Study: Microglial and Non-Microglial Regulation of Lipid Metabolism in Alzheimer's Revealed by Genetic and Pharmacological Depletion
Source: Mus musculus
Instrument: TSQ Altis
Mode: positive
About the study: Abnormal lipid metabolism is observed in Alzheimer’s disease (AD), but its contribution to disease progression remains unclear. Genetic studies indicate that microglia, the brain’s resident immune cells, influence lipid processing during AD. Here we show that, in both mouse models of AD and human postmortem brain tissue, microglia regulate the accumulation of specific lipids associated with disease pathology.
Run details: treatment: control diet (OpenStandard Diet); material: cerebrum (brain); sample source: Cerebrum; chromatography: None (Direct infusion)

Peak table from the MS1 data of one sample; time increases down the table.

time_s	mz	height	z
45	995.4	2.3e5	-
45	944.5	2.0e5	-
46	964.3	2.0e5	-
46	852.2	1.6e5	-
48	957.3	2.1e5	-
49	941.8	3.9e5	-
49	925.3	3.2e5	-
49	946.2	2.7e5	-
49	981.3	2.6e5	-
49	984.4	1.9e5	-
50	933.4	3.1e5	-
50	939.2	2.0e5	-
51	899.7	4.9e5	-
51	884.8	3.0e5	-
51	962.7	2.9e5	-
51	953.0	2.6e5	-
51	948.3	2.6e5	-
51	872.5	2.5e5	-
51	876.0	2.4e5	-
52	966.8	4.7e5	-
52	931.7	4.0e5	-
52	874.6	3.1e5	-
52	935.6	3.1e5	-
52	993.8	3.0e5	-
52	989.4	2.7e5	-
53	982.4	2.6e5	-
53	934.1	2.3e5	-
54	896.8	3.0e5	-
54	952.2	2.0e5	-
54	988.2	1.9e5	-
55	943.4	3.5e5	-
55	907.2	2.7e5	-
55	872.1	2.7e5	-
55	962.1	2.3e5	-
55	977.1	2.3e5	-
56	968.0	2.9e5	-
56	971.5	2.9e5	-
57	937.8	3.2e5	-
57	654.3	3.1e5	-
57	986.1	3.0e5	-
